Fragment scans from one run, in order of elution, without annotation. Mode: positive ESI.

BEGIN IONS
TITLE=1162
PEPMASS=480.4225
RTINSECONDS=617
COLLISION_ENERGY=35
215.1943 18
321.2594 31
331.8952 31
365.2889 24
391.0342 25
421.2015 32
434.1501 56
438.8337 100
440.0968 21
450.8571 17
END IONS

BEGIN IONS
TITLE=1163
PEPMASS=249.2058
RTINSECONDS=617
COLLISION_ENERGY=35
100.9989 4
114.9768 28
116.8929 13
173.1662 100
175.0219 7
189.0376 5
192.9943 4
202.9982 23
221.0573 4
231.0161 23
END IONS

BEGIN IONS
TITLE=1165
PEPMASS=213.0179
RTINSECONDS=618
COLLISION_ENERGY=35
152.9285 8
156.9311 10
168.9596 17
172.0231 92
177.0854 17
184.9865 27
192.1749 39
194.0701 13
195.0992 100
200.8153 29
END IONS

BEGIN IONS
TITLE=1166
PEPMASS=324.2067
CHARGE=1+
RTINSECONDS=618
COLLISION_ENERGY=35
212.0959 3
268.1543 100
END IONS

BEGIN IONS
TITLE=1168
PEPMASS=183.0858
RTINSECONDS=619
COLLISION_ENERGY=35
105.0218 2
122.9995 3
128.9931 3
138.9486 5
141.9591 100
147.0598 16
164.9804 30
END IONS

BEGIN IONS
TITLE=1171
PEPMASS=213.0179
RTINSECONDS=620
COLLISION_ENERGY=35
88.0409 10
153.1279 7
166.9356 100
169.0332 11
171.9528 56
177.1854 10
184.8886 7
190.1501 10
192.1167 20
195.1645 45
END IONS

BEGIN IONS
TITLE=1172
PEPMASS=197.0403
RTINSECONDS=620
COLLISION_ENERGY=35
105.0005 37
119.0165 13
134.9956 19
136.9879 30
141.0537 33
150.9583 37
152.9789 17
155.9952 40
169.1254 26
179.0945 100
END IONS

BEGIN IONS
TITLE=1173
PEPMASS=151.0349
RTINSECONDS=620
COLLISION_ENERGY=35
109.8989 100
127.8703 4
END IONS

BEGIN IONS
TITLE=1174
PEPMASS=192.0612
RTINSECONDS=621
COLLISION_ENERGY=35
118.9514 48
145.9487 19
150.0558 69
151.0038 85
156.0217 50
164.0158 75
171.1075 100
174.0113 81
177.0074 23
179.8414 17
END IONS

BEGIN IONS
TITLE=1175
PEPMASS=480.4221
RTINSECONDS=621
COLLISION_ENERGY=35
367.0803 77
421.2324 100
434.2201 89
435.6691 47
442.9965 48
449.4184 45
452.0345 49
456.9829 55
462.2875 80
463.0219 49
END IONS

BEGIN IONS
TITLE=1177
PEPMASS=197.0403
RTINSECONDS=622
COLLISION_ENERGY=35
104.9068 54
123.0710 22
135.0471 27
151.0746 56
153.0726 32
156.0371 25
168.9770 36
176.0378 86
179.1191 100
185.1698 27
END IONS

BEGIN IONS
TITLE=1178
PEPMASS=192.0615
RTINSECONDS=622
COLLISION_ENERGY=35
119.0778 39
149.9676 36
150.9314 92
156.1780 19
163.9978 77
171.1709 99
174.0835 100
176.9259 22
179.8467 29
182.9432 19
END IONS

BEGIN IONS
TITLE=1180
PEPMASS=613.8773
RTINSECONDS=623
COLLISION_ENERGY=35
356.0734 100
357.0115 40
357.7794 43
499.2999 67
501.0534 74
541.5950 55
567.4228 88
577.7885 62
586.2525 74
604.3619 68
END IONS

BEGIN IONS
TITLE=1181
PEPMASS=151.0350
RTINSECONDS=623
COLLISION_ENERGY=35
109.8907 100
127.8994 4
END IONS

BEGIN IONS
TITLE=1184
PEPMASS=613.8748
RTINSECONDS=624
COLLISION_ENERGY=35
268.9785 18
356.9804 69
399.0253 35
485.1711 33
498.1043 16
545.5099 31
564.9031 100
567.9914 68
585.3268 32
597.2999 28
END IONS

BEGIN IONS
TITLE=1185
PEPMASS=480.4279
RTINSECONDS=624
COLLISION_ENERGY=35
283.0964 47
392.2439 99
416.3903 47
420.9261 83
423.2459 71
433.7743 100
434.7541 62
440.3307 64
449.3271 47
462.2857 47
END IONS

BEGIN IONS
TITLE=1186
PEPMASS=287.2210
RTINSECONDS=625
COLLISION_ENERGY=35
175.0131 22
202.9772 82
213.2249 15
222.9533 18
225.0040 16
240.9857 34
243.0869 21
245.8511 100
259.0019 16
269.0582 77
END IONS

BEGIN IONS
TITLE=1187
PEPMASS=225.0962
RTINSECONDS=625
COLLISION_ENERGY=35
179.0118 12
183.0706 19
183.9637 100
189.1184 11
201.8818 21
204.1693 15
207.0467 35
208.1193 22
209.0843 34
212.8149 11
END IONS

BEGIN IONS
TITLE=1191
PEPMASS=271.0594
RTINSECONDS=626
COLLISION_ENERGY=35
145.0018 11
152.8601 68
203.0901 100
211.0889 8
225.0269 32
228.9765 21
229.9778 39
243.0301 9
252.2322 14
253.1538 56
END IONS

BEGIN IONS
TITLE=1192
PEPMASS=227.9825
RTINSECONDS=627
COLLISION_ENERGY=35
186.9116 100
192.0963 2
207.1995 3
209.0957 4
210.0927 6
211.1222 2
END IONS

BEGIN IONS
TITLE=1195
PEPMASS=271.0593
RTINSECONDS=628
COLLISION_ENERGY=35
120.9649 11
152.9827 62
203.0123 100
224.9986 46
229.1749 47
230.0745 34
243.1204 24
247.9594 18
252.2327 25
253.1579 76
END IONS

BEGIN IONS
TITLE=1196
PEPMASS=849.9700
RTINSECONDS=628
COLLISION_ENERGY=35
811.9844 100
826.6976 23
END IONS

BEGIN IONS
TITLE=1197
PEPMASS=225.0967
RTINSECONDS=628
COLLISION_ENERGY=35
105.0114 11
146.9941 11
178.9302 14
183.7957 100
189.1015 7
202.0255 18
207.0626 65
208.1743 22
209.0235 44
212.8762 7
END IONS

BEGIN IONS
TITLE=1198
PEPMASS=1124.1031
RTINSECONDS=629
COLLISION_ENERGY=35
965.4503 29
1002.7356 100
END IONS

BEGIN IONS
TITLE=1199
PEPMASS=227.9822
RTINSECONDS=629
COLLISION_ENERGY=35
181.9764 3
186.9513 100
207.0916 4
210.1399 3
END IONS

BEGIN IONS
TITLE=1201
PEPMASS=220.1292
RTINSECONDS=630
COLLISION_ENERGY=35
121.9924 5
184.0563 36
192.0204 9
202.0155 100
END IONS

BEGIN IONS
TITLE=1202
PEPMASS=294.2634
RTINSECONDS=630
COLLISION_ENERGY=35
173.1947 2
231.0648 2
248.2576 9
248.9905 100
252.9147 6
275.9433 10
END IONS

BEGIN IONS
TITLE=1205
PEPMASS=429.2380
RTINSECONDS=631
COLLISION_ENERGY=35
299.2257 36
315.0566 100
316.2933 40
341.1382 34
383.1754 67
387.9776 49
392.8236 19
406.1174 33
411.1642 56
411.9428 25
END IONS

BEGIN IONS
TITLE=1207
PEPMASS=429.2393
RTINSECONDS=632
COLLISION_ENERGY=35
283.0571 14
285.2733 10
299.0815 60
315.0623 44
318.8913 14
347.1075 11
382.9684 100
384.9550 11
386.0451 15
411.0521 27
END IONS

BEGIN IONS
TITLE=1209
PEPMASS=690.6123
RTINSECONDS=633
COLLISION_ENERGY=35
477.3969 15
543.1648 30
545.0840 46
605.9070 49
644.2894 100
646.4296 29
654.1818 11
670.2654 17
END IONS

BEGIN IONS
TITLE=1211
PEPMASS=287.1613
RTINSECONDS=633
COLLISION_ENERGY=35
174.7885 25
201.0100 22
202.8748 91
224.8777 32
227.1691 20
241.1125 100
242.9886 94
245.8901 50
259.1121 21
269.2726 91
END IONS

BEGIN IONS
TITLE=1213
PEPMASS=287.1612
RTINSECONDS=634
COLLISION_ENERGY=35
124.8572 15
174.9653 17
186.8504 10
189.0481 10
202.9969 58
222.9778 9
240.9742 39
243.0215 100
269.1905 56
270.1938 8
END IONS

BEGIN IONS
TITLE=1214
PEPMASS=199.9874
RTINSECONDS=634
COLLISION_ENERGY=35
81.9888 2
83.9131 3
98.0653 2
108.0459 2
158.9129 100
164.0515 2
176.9768 2
181.2083 4
182.1197 6
END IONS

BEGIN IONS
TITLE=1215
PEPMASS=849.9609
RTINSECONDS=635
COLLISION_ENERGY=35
543.1812 56
678.7315 19
680.0067 31
765.7938 100
776.1990 15
806.6483 56
END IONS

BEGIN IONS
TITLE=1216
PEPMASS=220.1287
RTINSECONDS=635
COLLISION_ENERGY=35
122.0188 6
184.0243 31
192.0760 13
202.1105 100
END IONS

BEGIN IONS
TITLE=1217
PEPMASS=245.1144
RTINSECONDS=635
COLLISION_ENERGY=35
121.1477 3
169.0949 6
173.0451 10
198.9907 44
203.8581 100
217.1304 12
221.7642 15
227.0052 56
228.1859 4
233.1924 6
END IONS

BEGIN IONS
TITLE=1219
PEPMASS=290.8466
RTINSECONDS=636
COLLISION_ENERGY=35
206.7810 100
223.0670 3
END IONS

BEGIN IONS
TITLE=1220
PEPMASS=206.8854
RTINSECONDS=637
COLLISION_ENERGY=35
89.0132 33
128.9320 36
132.9093 58
145.0541 28
146.8876 33
150.9783 76
164.9680 23
179.1235 31
187.9452 21
189.0340 100
END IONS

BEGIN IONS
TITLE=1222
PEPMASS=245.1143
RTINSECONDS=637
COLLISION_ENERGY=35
173.1942 8
198.9621 34
200.2232 8
201.0921 6
203.8905 100
214.9411 8
216.1703 10
216.9924 7
227.1064 45
236.0018 12
END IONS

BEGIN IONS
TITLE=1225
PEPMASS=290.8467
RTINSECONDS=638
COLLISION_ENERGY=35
122.8864 2
206.8179 100
END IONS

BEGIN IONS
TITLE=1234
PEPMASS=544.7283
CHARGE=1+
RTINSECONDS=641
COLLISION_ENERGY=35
290.7802 6
292.7790 8
376.7689 5
458.5155 16
460.4315 100
END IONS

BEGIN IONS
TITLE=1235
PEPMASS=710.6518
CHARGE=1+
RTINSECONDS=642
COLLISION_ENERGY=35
290.7825 5
458.4722 23
542.5533 100
625.7393 4
626.3408 22
END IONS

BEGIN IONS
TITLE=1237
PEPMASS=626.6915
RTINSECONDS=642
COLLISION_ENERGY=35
290.8083 2
458.5222 17
542.4062 100
END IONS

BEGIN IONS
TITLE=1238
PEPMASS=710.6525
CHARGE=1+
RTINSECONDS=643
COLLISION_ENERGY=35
290.8026 6
542.4050 100
625.6542 3
626.3544 23
END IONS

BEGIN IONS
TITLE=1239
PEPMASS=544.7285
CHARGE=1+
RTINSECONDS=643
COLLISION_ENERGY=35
290.7628 6
292.8901 7
376.6933 4
458.5241 17
460.4588 100
END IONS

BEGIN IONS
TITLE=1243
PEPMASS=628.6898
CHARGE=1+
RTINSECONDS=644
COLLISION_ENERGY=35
458.5269 5
460.4941 16
542.4675 15
544.4147 100
END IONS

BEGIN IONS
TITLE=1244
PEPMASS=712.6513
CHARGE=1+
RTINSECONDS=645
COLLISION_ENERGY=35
290.7038 5
292.8056 4
458.4851 13
459.7398 4
542.4811 33
543.7941 21
544.5621 100
626.2266 5
627.4529 8
628.3500 29
END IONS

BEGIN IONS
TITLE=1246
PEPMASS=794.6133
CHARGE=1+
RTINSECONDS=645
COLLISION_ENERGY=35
290.8020 4
458.5274 15
542.4620 100
626.2589 42
709.6152 10
710.2729 47
END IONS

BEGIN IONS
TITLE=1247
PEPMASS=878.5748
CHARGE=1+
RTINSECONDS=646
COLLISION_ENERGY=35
290.8554 5
458.4296 16
542.5228 100
626.2474 41
710.2939 80
793.5502 11
794.2900 68
END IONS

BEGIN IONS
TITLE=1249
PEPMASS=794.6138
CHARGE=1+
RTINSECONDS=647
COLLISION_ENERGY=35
290.8495 6
542.0644 31
542.6728 100
625.7275 7
626.4439 48
709.4354 8
710.3216 71
END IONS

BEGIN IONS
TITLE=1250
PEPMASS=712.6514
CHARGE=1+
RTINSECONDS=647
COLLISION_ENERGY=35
290.8703 4
292.8637 3
459.7418 4
542.4000 40
543.9478 34
544.5766 100
626.3134 8
627.3777 3
628.2476 32
END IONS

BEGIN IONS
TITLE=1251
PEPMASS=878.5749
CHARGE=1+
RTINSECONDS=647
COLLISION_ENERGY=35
290.7914 3
458.4195 22
542.0203 17
542.6377 100
626.3364 46
709.6264 5
710.3012 88
794.1093 84
END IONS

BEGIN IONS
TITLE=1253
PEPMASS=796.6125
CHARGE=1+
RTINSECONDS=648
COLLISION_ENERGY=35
290.8439 5
458.5604 12
460.5470 18
542.5007 48
544.4586 100
626.2867 12
628.4230 42
710.5250 5
711.5988 13
712.3467 63
END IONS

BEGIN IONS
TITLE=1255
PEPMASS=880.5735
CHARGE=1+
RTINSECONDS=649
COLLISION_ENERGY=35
458.4041 15
460.5496 16
542.5190 41
544.4607 100
628.5822 32
710.3622 20
711.4372 11
712.2703 78
795.6916 35
796.3513 94
END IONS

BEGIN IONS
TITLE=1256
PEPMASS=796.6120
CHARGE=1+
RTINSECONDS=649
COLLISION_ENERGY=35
290.7881 6
458.5134 14
542.4214 53
544.0127 36
544.6404 94
626.3085 14
627.7332 15
628.3925 49
710.3104 10
712.1257 100
END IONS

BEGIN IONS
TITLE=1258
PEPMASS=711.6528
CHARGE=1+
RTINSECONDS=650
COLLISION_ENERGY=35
290.8294 8
291.8074 4
458.7913 12
459.5583 8
542.4890 44
543.5223 100
559.6061 4
626.4962 20
627.3703 16
665.6521 4
END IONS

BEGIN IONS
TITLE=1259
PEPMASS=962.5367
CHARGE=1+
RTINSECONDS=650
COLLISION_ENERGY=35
626.6035 33
709.5989 100
END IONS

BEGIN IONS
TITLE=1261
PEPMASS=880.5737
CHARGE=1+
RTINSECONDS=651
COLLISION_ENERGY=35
458.3727 12
460.7311 11
542.4415 43
544.4802 80
628.4411 35
710.3605 12
712.1493 66
794.1213 18
795.5536 21
796.3486 100
END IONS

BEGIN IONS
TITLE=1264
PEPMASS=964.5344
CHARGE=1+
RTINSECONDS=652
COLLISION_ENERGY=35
460.4852 100
END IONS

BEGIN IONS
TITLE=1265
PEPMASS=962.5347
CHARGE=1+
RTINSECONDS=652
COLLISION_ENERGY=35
710.7734 100
794.3108 72
END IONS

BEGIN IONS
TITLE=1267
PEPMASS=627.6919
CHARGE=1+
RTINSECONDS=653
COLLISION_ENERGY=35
457.0676 4
459.5382 24
542.7187 30
543.4286 100
544.0400 2
583.7373 3
585.3126 7
609.4700 2
END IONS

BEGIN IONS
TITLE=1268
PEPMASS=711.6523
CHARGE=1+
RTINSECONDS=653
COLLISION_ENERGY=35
290.9489 9
374.7648 8
542.6243 100
543.6412 87
623.7081 6
626.6552 43
627.5569 43
628.4706 5
669.5580 7
693.2521 4
END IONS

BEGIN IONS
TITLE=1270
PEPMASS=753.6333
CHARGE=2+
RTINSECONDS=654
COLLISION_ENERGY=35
290.7897 43
668.7249 42
730.2650 29
1128.1810 22
1130.1980 27
1131.8544 17
1213.5439 52
1214.5442 63
1215.9241 100
1383.9420 24
END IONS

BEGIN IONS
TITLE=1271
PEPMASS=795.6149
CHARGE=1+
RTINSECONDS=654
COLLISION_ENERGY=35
458.4768 13
459.4572 12
542.4009 73
543.5366 86
626.3001 15
627.3792 43
709.7041 10
710.5598 16
711.3183 100
753.4255 18
END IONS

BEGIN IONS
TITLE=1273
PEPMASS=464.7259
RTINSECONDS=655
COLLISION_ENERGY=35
380.7205 100
END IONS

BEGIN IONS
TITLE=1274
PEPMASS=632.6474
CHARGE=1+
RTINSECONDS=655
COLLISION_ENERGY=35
380.7017 8
464.6621 33
548.4155 100
END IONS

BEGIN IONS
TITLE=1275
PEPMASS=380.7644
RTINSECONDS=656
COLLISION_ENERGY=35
296.7601 100
END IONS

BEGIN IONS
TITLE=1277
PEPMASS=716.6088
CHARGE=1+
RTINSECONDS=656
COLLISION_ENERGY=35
548.3682 15
632.4020 100
END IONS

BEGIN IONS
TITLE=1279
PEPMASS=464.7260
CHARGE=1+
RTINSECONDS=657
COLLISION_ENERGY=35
380.6924 100
END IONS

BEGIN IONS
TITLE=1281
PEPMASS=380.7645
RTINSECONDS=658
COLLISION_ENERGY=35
296.7513 100
END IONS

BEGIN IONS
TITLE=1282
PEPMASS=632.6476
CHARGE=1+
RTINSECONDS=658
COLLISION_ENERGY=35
380.7643 7
548.4584 100
END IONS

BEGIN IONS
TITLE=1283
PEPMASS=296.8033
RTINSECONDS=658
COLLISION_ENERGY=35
212.7997 100
END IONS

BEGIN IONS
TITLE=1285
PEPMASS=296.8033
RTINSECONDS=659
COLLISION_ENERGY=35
212.8033 100
END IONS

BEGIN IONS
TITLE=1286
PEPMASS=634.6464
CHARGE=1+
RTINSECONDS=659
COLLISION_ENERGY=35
380.7837 3
382.7934 5
548.5170 13
550.3586 100
592.6973 4
END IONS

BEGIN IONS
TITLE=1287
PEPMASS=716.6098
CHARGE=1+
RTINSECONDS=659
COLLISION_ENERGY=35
548.4377 15
632.3998 100
673.5592 3
674.4799 3
END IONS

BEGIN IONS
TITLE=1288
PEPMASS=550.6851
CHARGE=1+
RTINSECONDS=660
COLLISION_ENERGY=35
290.8455 3
380.7590 8
382.7145 16
466.4926 100
END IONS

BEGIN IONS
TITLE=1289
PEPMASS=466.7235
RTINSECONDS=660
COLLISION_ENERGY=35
380.7505 19
382.6826 100
END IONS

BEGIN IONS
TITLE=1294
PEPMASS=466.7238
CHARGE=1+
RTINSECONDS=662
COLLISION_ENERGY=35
380.7177 17
382.6833 100
END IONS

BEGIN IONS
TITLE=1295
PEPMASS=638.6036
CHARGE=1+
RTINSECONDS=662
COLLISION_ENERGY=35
554.5208 100
END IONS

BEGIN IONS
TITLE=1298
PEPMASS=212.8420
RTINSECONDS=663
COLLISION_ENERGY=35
124.9533 6
127.0206 36
129.0310 16
185.2209 11
193.9823 15
195.1250 45
212.8435 100
END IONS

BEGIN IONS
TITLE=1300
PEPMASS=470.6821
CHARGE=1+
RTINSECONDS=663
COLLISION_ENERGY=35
386.6903 100
END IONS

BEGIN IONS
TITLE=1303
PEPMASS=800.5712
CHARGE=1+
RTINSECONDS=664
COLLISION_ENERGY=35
548.4523 8
632.3969 57
715.8161 21
716.4417 100
758.5071 5
END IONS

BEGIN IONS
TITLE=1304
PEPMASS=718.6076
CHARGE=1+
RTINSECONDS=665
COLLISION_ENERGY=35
544.7841 2
548.5175 4
550.5369 16
632.4432 15
633.6855 18
634.4451 100
675.7032 2
END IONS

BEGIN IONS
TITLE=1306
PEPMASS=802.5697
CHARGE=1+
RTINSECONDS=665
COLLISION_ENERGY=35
550.4752 5
632.4621 10
633.8318 3
634.5557 40
716.3003 11
718.2968 100
760.4342 2
END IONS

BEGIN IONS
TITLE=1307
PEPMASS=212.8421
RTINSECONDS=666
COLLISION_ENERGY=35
170.7903 32
178.1086 32
181.2295 32
194.9170 100
END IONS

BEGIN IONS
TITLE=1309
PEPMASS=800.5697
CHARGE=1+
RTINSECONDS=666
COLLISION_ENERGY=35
548.5151 5
632.4672 46
716.3299 100
END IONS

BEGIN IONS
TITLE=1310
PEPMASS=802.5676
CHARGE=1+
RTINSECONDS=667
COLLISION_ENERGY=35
550.4877 5
632.6079 7
634.4154 41
716.3755 10
718.3129 100
END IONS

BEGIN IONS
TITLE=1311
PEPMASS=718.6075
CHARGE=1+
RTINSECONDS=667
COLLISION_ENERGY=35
466.7916 3
548.4106 5
549.8383 2
550.4920 13
632.4279 13
633.8001 14
634.5747 100
END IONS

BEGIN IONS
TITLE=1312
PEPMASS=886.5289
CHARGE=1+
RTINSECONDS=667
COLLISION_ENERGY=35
548.6735 2
550.4703 3
632.4691 12
634.4024 27
716.3983 21
718.2892 85
800.2849 12
801.6320 16
802.2585 100
END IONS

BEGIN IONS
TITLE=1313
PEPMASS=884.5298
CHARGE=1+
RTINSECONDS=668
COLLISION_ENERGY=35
548.4904 6
632.5235 35
716.2813 95
799.5325 12
800.3625 100
END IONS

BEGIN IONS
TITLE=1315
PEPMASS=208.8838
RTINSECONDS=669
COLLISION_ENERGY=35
133.9818 31
151.9169 10
162.8033 12
180.1109 28
194.0578 100
END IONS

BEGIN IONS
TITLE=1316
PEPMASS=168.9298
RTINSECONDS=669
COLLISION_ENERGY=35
68.9569 8
92.8680 12
96.0786 13
111.1362 4
122.9996 100
127.9852 4
151.0136 8
END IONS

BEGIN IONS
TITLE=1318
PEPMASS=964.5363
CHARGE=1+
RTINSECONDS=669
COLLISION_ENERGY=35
544.4218 45
712.3156 25
880.5388 100
888.1509 47
898.2606 74
END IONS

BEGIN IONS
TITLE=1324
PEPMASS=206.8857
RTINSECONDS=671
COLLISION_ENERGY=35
122.9034 100
END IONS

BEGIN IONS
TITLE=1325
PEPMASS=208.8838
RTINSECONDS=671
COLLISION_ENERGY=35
122.8341 54
124.7844 100
END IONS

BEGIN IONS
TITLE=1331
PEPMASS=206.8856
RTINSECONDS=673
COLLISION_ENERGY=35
122.9046 100
END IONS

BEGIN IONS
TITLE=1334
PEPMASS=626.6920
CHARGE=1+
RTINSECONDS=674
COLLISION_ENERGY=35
457.8603 2
458.5428 15
520.5171 5
542.4031 100
END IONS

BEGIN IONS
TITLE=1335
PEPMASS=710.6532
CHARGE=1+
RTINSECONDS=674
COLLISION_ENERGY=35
290.8718 5
542.3866 100
544.4846 4
604.3360 11
623.7516 5
625.7150 40
626.5085 21
650.5211 4
END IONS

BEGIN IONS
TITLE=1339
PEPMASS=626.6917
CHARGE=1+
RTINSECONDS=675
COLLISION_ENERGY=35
520.4101 4
542.4239 100
580.4749 2
END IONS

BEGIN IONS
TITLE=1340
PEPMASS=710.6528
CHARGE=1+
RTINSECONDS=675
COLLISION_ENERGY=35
290.8478 4
458.5477 14
539.7422 5
541.5648 11
542.4362 73
544.4862 3
604.4880 13
623.7400 13
625.7311 100
626.7003 22
END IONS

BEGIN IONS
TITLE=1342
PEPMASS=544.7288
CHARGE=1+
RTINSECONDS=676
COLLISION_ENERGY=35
290.7573 6
292.7290 8
376.7073 4
458.5605 17
460.4916 100
END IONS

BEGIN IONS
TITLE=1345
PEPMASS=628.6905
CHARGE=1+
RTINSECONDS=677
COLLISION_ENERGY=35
458.6654 5
460.5649 14
522.4792 6
542.0403 5
542.8019 5
544.4781 100
568.3565 2
582.7083 12
END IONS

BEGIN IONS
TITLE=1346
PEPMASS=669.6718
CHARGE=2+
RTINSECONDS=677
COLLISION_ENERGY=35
252.8233 32
395.2473 35
473.3148 21
501.1152 68
520.9540 54
549.8837 32
557.9544 25
584.8754 100
585.7739 24
806.3766 23
END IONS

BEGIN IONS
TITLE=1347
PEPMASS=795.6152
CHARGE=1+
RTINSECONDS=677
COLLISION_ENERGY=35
458.8099 19
459.6512 7
542.4441 56
543.4061 100
582.7995 9
626.8524 11
627.5255 48
697.6130 8
710.2647 7
711.3864 99
END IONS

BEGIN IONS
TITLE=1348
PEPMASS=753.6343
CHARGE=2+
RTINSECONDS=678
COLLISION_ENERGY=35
582.9489 76
620.6959 31
668.9374 100
706.6671 52
734.9645 22
794.1961 23
795.0346 21
877.5336 23
961.6902 25
1215.1945 21
END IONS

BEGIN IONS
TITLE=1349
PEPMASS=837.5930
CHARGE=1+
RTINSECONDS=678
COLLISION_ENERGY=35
291.0948 26
291.9278 25
459.4016 25
542.4152 64
611.5781 31
752.6744 100
753.5452 35
791.1075 26
796.1683 22
814.1218 71
END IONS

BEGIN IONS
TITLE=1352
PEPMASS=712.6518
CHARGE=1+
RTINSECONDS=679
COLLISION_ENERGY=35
542.2206 36
543.7198 38
544.5934 60
582.7164 18
606.1213 16
606.8014 13
625.7697 35
627.7219 68
628.6228 100
666.7638 37
END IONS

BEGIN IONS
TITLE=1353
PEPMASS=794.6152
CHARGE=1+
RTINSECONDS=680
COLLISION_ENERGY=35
290.7910 5
541.9512 12
542.5961 100
625.6904 9
626.4552 48
709.3107 7
710.3416 88
748.5726 4
END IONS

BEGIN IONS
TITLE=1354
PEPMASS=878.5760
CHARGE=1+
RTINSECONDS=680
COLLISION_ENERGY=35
290.8344 7
458.5248 22
542.4493 100
626.2493 41
710.1730 87
793.4860 12
794.1763 83
832.5598 2
END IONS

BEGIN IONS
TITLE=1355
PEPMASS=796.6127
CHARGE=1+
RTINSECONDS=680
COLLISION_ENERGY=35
458.5600 12
460.5597 17
542.4489 42
544.4789 100
626.2335 8
627.4659 6
628.3943 36
710.2463 9
712.2861 87
750.4102 11
END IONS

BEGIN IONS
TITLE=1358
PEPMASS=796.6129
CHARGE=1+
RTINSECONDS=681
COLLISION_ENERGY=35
460.5277 13
542.4714 40
544.5226 86
626.2086 12
627.7754 13
628.4573 33
666.6606 3
710.4198 8
712.3681 100
750.5142 11
END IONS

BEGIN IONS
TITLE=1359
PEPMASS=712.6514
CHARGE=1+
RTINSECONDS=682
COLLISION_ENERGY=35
460.2734 10
541.6160 9
542.5970 23
543.9671 39
544.6597 47
625.7388 29
627.6064 39
628.6301 100
670.3785 15
689.4957 15
END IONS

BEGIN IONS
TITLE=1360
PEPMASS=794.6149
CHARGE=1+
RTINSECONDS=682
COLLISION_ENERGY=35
290.8329 3
458.5106 23
541.7366 7
542.4304 100
625.5932 4
626.2977 44
709.7111 16
710.4116 53
748.4483 9
END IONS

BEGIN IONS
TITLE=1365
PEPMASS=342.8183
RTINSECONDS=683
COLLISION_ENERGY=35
258.9293 3
296.1632 5
296.9099 4
324.1174 100
325.1636 2
END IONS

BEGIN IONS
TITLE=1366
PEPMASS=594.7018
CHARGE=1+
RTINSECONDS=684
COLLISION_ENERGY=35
415.0699 100
508.6542 10
510.7239 81
END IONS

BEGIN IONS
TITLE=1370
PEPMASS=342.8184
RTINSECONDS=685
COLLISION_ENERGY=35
258.2534 2
259.0164 5
296.1257 5
296.8180 4
324.1311 100
END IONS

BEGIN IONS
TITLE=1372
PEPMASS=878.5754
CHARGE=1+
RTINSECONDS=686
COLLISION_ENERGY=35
290.7613 6
458.4844 25
542.4541 100
625.8300 6
626.4609 31
709.6248 7
710.2861 80
793.7189 27
794.3483 85
832.4021 2
END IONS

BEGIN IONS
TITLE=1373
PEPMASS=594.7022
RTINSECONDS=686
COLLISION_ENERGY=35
387.2263 2
415.0696 100
508.7632 8
510.7004 86
535.2160 4
552.8688 2
571.8454 7
577.1649 2
END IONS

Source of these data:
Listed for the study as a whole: Petroselinum crispum, blank sample
Acquired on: LTQ-FT (Thermo Fisher Scientific)
Sample: organism: Petroselinum crispum; treatment: greenhouse grown; cultivar: Paramount; tissue: shoot
Data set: LC-MS analysis of parsley
Repository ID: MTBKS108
